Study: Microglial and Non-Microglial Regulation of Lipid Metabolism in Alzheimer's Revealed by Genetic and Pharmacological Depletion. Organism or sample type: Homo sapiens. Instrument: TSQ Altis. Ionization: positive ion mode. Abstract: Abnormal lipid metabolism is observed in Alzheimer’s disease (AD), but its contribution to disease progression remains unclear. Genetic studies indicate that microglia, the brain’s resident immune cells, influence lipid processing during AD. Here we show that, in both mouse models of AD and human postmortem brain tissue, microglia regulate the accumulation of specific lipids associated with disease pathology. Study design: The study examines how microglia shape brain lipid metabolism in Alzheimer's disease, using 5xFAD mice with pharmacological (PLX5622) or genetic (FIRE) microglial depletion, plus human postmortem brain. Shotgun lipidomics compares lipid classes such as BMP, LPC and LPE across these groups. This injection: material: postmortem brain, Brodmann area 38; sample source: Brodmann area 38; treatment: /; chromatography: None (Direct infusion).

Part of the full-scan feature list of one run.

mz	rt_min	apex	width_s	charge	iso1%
609.3	6.08	6.5e5	22	-	-
643.0	6.08	6.3e5	38	-	-
687.8	6.08	6.1e5	10	-	-
759.0	6.08	5.5e5	6	-	-
804.1	6.08	4.7e5	22	-	-
715.0	6.08	4.5e5	10	-	-
616.6	6.09	1.0e6	7	-	-
692.0	6.09	5.9e5	6	-	-
641.8	6.09	5.1e5	21	-	-
633.1	6.09	4.8e5	18	-	-
891.6	6.09	4.8e5	4	-	-
628.6	6.09	4.1e5	17	-	-
966.1	6.09	3.8e5	9	-	-
722.3	6.11	9.1e5	9	-	-
669.2	6.11	7.1e5	7	-	-
735.9	6.11	7.0e5	19	-	-
698.9	6.11	6.8e5	14	-	-
684.8	6.11	5.1e5	3	-	-
778.6	6.11	5.1e5	340	-	-
673.3	6.11	4.8e5	18	-	-
613.1	6.11	4.6e5	11	-	-
925.7	6.11	4.1e5	6	1	67
802.5	6.12	8.7e5	346	-	-
676.0	6.12	5.5e5	15	-	-
662.2	6.12	5.3e5	11	-	-
659.2	6.12	5.0e5	16	-	-
721.3	6.12	4.5e5	6	-	-
614.0	6.12	3.7e5	7	-	-
691.2	6.13	6.0e5	20	-	-
697.2	6.13	4.8e5	4	-	-
621.4	6.15	5.5e5	10	-	-
666.8	6.15	5.0e5	15	-	-
865.6	6.15	4.4e5	18	-	-
750.5	6.15	4.2e5	18	-	-
628.3	6.15	3.9e5	5	-	-
645.1	6.16	7.1e5	12	-	-
730.7	6.16	6.3e5	45	-	-
708.3	6.16	6.2e5	6	-	-
678.3	6.16	5.4e5	13	-	-
845.6	6.16	4.2e5	18	-	-
